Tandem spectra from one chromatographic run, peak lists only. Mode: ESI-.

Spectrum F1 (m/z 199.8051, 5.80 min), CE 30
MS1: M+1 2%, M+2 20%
very strong [50-100%]: [162.8391, 199.8050]
strong [20-50%]: [164.8362]

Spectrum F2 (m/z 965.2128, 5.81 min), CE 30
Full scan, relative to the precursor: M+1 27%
very strong [50-100%]: [539.0859, 559.0955, 579.1012, 599.1047, 619.1143, 639.1199, 659.1281, 679.1303, 719.1431, 739.1506]
strong [20-50%]: [116.9286, 479.0705, 499.0720, 519.0789, 699.1401]
medium [5-20%]: [101.1161, 156.9681, 459.0574, 600.1042, 662.1940, 759.1575]

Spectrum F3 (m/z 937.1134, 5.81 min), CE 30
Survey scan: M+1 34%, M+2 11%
very strong [50-100%]: [100.9336]
strong [20-50%]: [144.9234]

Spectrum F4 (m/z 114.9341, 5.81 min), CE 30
very strong [50-100%]: [114.9340]
weak [0-5%]: [97.9311, 99.9259]

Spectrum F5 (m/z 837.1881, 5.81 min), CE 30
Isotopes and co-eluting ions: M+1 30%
very strong [50-100%]: [152.9957, 241.0114, 255.2329, 281.2503, 511.0955, 531.1037, 551.1071, 571.1113, 591.1188, 631.1374]
strong [20-50%]: [116.9288, 223.0032, 256.2374, 282.2516, 391.2243, 451.0757, 471.0792, 491.0861, 553.2792, 554.2842, 611.1262, 651.1352]

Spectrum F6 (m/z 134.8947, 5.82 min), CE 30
very strong [50-100%]: [134.8946]
weak [0-5%]: [117.9182]

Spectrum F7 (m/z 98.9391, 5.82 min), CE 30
very strong [50-100%]: [98.9391]
weak [0-5%]: [55.0189, 71.0138]

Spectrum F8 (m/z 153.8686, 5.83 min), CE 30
very strong [50-100%]: [153.8686]
weak [0-5%]: [153.8354, 153.9013]

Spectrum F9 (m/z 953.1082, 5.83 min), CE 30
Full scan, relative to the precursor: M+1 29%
very strong [50-100%]: [100.9336]
strong [20-50%]: [144.9234]
weak [0-5%]: [116.9285]

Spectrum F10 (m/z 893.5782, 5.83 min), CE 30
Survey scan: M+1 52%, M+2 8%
very strong [50-100%]: [171.0064, 893.5757]
strong [20-50%]: [152.9958, 801.5283]

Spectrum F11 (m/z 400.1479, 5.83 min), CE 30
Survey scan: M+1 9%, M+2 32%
very strong [50-100%]: [364.1710, 400.1474]
strong [20-50%]: [103.9126, 118.8999]
medium [5-20%]: [99.9258, 119.9077, 135.9028, 199.8511, 226.9545]

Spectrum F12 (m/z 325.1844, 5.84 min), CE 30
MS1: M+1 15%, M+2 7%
very strong [50-100%]: [325.1836]
weak [0-5%]: [116.9283, 208.8252]

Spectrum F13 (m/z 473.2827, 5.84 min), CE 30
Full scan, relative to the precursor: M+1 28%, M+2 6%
very strong [50-100%]: [473.2825]
weak [0-5%]: [162.8395, 226.9359, 226.9612]

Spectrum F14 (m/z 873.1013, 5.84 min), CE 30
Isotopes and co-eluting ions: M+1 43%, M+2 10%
very strong [50-100%]: [100.9336]
strong [20-50%]: [144.9235]
medium [5-20%]: [116.9284, 438.3970]

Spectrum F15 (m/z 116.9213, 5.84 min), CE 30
very strong [50-100%]: [99.9258]

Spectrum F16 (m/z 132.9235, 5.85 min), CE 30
very strong [50-100%]: [115.9207]
strong [20-50%]: [100.9336, 132.9234]

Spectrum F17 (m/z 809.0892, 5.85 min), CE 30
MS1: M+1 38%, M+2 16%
very strong [50-100%]: [100.9336]
strong [20-50%]: [144.9237, 152.9962, 283.2647, 331.2651]
medium [5-20%]: [116.9284, 241.2178, 255.2332, 305.3319, 309.2820, 419.2546, 641.1130]

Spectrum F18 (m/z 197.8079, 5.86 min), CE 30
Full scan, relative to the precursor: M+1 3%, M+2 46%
very strong [50-100%]: [162.8392, 197.8080]
strong [20-50%]: [160.8422]

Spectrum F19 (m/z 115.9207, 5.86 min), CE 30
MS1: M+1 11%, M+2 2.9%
very strong [50-100%]: [115.9207]
medium [5-20%]: [99.9258]

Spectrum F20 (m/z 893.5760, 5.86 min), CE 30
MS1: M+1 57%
very strong [50-100%]: [171.0064, 893.5753]
strong [20-50%]: [152.9959, 801.5284]

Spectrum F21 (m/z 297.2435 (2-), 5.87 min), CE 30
very strong [50-100%]: [297.2435]
strong [20-50%]: [134.8947]
medium [5-20%]: [135.8945, 136.8917, 183.1390, 238.8358]
weak [0-5%]: [185.1179, 226.9501, 239.8365, 278.8105, 279.2312]

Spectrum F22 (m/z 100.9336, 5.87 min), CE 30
very strong [50-100%]: [100.9335]
weak [0-5%]: [99.9257]

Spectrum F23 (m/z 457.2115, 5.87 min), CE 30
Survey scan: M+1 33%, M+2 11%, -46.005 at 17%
very strong [50-100%]: [393.1949]
medium [5-20%]: [116.9283]
weak [0-5%]: [53.3765]

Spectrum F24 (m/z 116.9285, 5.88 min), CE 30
very strong [50-100%]: [116.9285]
weak [0-5%]: [73.0296, 99.9257]

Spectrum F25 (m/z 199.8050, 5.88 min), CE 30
very strong [50-100%]: [162.8392, 199.8050]
strong [20-50%]: [164.8362]

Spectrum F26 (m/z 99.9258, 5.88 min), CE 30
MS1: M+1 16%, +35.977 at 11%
very strong [50-100%]: [99.9258]
weak [0-5%]: [83.9314]

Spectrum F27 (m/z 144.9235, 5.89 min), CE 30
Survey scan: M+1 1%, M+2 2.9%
very strong [50-100%]: [100.9336]

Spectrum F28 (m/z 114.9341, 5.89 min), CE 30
very strong [50-100%]: [114.9341]
weak [0-5%]: [97.9313, 99.9257]

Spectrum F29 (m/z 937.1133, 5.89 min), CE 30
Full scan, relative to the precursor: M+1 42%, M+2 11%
very strong [50-100%]: [100.9336]
strong [20-50%]: [144.9234]
weak [0-5%]: [171.0058]

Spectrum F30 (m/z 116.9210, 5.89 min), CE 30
very strong [50-100%]: [99.9257]
strong [20-50%]: [73.0294]

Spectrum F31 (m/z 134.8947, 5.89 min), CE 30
very strong [50-100%]: [134.8946]
weak [0-5%]: [99.9256, 117.9181]

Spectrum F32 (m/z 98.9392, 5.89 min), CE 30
very strong [50-100%]: [98.9391]
weak [0-5%]: [55.0188, 71.0138]

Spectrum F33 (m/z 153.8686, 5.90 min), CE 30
very strong [50-100%]: [153.8686]
weak [0-5%]: [55.9042, 58.9838, 82.0298]

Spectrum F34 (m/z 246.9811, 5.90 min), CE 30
very strong [50-100%]: [130.9926, 246.9809]
medium [5-20%]: [128.9287, 156.8692, 162.8394, 226.9462]
weak [0-5%]: [200.8570]

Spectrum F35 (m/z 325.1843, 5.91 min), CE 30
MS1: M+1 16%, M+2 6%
very strong [50-100%]: [325.1837]
weak [0-5%]: [116.9286, 208.8249]

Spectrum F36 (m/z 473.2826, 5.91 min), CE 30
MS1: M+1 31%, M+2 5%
very strong [50-100%]: [473.2825]
weak [0-5%]: [162.8381, 226.9410, 226.9654]

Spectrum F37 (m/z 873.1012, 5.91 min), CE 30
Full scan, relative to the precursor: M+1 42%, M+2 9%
very strong [50-100%]: [100.9336]
strong [20-50%]: [144.9236]
medium [5-20%]: [101.0246, 116.9286, 438.3972]
weak [0-5%]: [119.0355]

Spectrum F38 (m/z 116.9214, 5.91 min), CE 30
very strong [50-100%]: [99.9257]

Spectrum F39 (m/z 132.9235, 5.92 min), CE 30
very strong [50-100%]: [115.9207]
strong [20-50%]: [100.9336, 132.9234]

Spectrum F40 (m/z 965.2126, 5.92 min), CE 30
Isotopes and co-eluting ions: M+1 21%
very strong [50-100%]: [116.9288, 579.0990, 599.1074, 619.1145, 639.1196, 659.1260, 679.1350, 699.1323, 739.1490]
strong [20-50%]: [312.2748, 499.0766, 519.0830, 539.0837, 559.0981, 610.1990, 719.1505, 759.1581, 769.5599]

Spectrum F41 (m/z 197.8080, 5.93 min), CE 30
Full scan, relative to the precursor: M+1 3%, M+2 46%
very strong [50-100%]: [162.8392, 197.8080]
strong [20-50%]: [160.8422]

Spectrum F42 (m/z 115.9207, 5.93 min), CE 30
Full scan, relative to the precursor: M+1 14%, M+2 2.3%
very strong [50-100%]: [115.9207]
weak [0-5%]: [99.9257]

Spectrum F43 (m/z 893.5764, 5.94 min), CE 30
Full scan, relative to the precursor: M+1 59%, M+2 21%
very strong [50-100%]: [171.0064, 893.5757]
strong [20-50%]: [152.9958, 801.5277]

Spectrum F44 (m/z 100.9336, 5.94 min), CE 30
very strong [50-100%]: [100.9336]
weak [0-5%]: [99.9257]

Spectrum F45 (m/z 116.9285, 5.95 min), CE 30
very strong [50-100%]: [116.9286]
weak [0-5%]: [73.0294, 99.9258]

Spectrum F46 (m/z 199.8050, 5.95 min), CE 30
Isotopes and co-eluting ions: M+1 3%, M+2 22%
very strong [50-100%]: [162.8392, 199.8051]
strong [20-50%]: [164.8362]

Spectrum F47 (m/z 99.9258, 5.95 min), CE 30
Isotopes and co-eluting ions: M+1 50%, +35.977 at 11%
very strong [50-100%]: [99.9258]
weak [0-5%]: [83.9312]

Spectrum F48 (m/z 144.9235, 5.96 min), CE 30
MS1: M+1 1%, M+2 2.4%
very strong [50-100%]: [100.9336]

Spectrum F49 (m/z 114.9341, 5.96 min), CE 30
very strong [50-100%]: [114.9341]
weak [0-5%]: [97.9312, 99.9258]

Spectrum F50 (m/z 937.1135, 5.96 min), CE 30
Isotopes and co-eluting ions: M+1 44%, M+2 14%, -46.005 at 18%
very strong [50-100%]: [100.9336]
strong [20-50%]: [144.9235]
medium [5-20%]: [171.0069]
weak [0-5%]: [152.9958]

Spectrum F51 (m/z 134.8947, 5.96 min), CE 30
very strong [50-100%]: [134.8946]
weak [0-5%]: [117.9180]

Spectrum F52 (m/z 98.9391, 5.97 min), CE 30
very strong [50-100%]: [98.9391]
weak [0-5%]: [55.0190, 71.0138]

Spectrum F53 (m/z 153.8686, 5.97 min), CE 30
very strong [50-100%]: [153.8686]
weak [0-5%]: [153.9014, 154.0132]

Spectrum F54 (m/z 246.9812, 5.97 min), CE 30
very strong [50-100%]: [130.9927, 246.9811]
medium [5-20%]: [156.8688, 162.8392]
weak [0-5%]: [61.8858, 84.9388, 226.9543]

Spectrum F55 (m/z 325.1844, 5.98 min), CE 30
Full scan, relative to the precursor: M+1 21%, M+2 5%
very strong [50-100%]: [325.1835]
weak [0-5%]: [116.9284, 208.8251, 213.8672]

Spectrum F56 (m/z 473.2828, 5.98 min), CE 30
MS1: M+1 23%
very strong [50-100%]: [473.2825]
weak [0-5%]: [52.5877]

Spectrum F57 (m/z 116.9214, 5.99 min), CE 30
very strong [50-100%]: [99.9259]
strong [20-50%]: [73.0294]

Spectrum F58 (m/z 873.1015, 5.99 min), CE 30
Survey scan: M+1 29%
very strong [50-100%]: [100.9336]
strong [20-50%]: [144.9236]
medium [5-20%]: [101.0246, 116.9286]
weak [0-5%]: [119.0356, 152.9960]

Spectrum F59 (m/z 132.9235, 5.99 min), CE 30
very strong [50-100%]: [115.9207]
strong [20-50%]: [100.9336, 132.9234]

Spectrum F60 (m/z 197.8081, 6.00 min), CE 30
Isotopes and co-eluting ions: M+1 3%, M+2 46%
very strong [50-100%]: [162.8392, 197.8081]
strong [20-50%]: [160.8422]

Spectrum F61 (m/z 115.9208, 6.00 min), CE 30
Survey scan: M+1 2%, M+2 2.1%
very strong [50-100%]: [115.9207]
weak [0-5%]: [99.9258]

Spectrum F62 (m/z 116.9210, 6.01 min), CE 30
very strong [50-100%]: [99.9259]
strong [20-50%]: [73.0296]

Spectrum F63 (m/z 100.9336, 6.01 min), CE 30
very strong [50-100%]: [100.9336]
weak [0-5%]: [99.9259]

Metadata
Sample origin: Lacticaseibacillus casei
MS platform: Thermo Orbitrap Exploris 120
Sample: time: 2 hours; method: negative ion mode, reversed phase; dose: 1.5 mM; genotype: evolved strain; treatment: hydrogen peroxide oxidative stress; medium: MRS; material: bacterial cells
Title: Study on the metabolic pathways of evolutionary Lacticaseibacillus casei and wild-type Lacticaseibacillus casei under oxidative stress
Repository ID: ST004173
